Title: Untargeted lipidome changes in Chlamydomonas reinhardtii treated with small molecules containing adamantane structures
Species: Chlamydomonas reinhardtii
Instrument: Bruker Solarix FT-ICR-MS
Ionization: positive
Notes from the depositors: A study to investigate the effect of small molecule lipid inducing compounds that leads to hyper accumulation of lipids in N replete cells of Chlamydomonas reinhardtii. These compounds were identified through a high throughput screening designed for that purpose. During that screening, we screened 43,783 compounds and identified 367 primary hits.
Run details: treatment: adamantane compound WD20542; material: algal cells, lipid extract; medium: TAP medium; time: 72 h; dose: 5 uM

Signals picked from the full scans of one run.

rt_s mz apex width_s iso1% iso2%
1437 1785.983 3.9e7 23 141 -
1437 894.310 8.3e6 38 - -
1437 1785.359 1.0e7 22 142 -
1438 893.485 1.3e8 19 - -
1438 893.366 7.1e7 34 68 32
1438 446.730 3.5e7 34 63 -
1438 1787.680 1.8e7 11 - -
1438 1785.690 1.4e7 24 - -
1438 447.248 1.0e7 37 12 -
1439 892.478 8.9e6 15 - -
1441 894.488 8.5e7 20 - -
1441 446.759 1.4e7 17 57 -
1441 1554.437 8.6e6 11 - -
1442 1554.907 4.3e7 12 - -
1443 895.487 4.0e7 19 40 -
1445 1555.444 2.0e7 13 105 70
1445 1787.778 9.1e6 4 - -
1446 1555.913 1.4e8 11 107 73
1446 777.973 8.5e6 11 105 -
1447 663.409 1.7e7 7 49 12
1447 1648.018 3.6e7 7 147 -
1447 1640.998 8.9e6 8 - -
1448 1342.875 1.1e7 9 98 49
1448 1647.742 8.0e6 7 144 -
1449 772.578 5.3e7 9 49 13
1449 663.441 3.1e7 12 46 11
1449 772.459 2.2e7 9 49 12
1449 1527.085 1.9e7 6 89 49
1449 680.466 1.1e7 10 54 14
1449 1623.014 8.3e6 9 106 77
1449 772.553 4.8e7 7 52 13
1449 748.527 1.4e7 10 57 23
1449 960.637 1.1e7 8 52 20
1449 386.265 1.1e7 9 50 -
1450 772.509 2.8e7 7 48 13
1450 1410.934 8.9e6 8 97 53
1451 730.546 3.1e7 11 51 11
1451 721.491 8.1e6 11 52 21
1452 869.534 2.3e7 11 60 -
1453 917.556 8.5e6 11 62 21
1453 1691.147 7.9e6 9 95 52
1453 910.623 1.0e7 8 50 17
1453 663.418 8.0e6 5 51 -
1454 740.508 2.4e7 12 43 11
1454 741.484 9.5e6 11 24 -
1455 312.218 8.1e6 5 - -
1456 1658.963 9.0e6 9 - -
1457 1659.073 2.0e7 19 102 51
1457 740.480 1.9e7 11 - -
1457 468.359 8.2e6 7 - -
1458 312.219 9.7e6 11 - -
1458 1659.968 9.6e6 9 - -
1459 936.742 1.4e7 9 - -
1459 936.468 1.0e8 18 57 18
1460 937.640 1.9e8 12 33 8
1460 468.307 6.8e7 13 37 -
1460 758.545 1.5e7 10 - -
1460 234.162 1.1e7 13 - -
1461 936.549 3.7e8 13 38 10
1461 1855.201 3.5e7 15 112 62
1461 468.325 2.7e7 12 33 -
1461 312.213 1.2e7 10 38 -
1461 468.367 1.1e7 12 55 -
1462 936.637 3.1e8 13 - -
1463 1854.511 7.9e6 14 116 77
1464 756.540 1.7e8 11 - -
1464 468.287 7.1e7 18 56 -
1464 378.282 1.7e7 15 37 -
1464 312.228 1.0e7 13 - -
1465 756.450 4.8e7 26 50 14
1465 312.203 1.2e7 17 52 -
1465 936.397 4.1e7 11 51 16
1465 936.298 8.2e6 14 - -
1466 936.604 2.5e8 5 - -
1467 435.782 8.9e6 9 51 -
1468 871.555 1.6e8 21 60 19
1468 757.566 9.1e7 20 29 6
1469 814.613 1.4e7 19 56 17
1469 704.510 1.2e7 5 - -
1469 814.540 8.2e6 20 58 20
1469 378.271 1.9e7 20 46 -
1470 756.500 1.0e8 18 49 14
1470 378.259 3.2e7 24 48 -
1470 756.401 2.2e7 16 50 15
1472 756.562 1.7e8 19 - -
1472 937.619 4.7e7 4 - -
1472 704.533 4.3e7 13 47 11
1474 290.532 1.0e7 7 - -
1474 217.885 8.1e6 13 - -
1475 873.543 4.8e7 11 27 5
1475 290.545 1.0e7 9 - -
1476 871.517 5.0e8 7 - -
1476 756.537 4.0e7 4 56 -
1476 704.477 1.2e7 13 43 12
1476 290.524 1.1e7 8 - -
1477 435.749 7.2e7 37 - -
1477 290.518 1.7e7 17 - -
1478 217.890 1.5e7 17 - -
1479 871.538 1.9e8 5 - -
1479 774.593 2.4e7 11 50 13
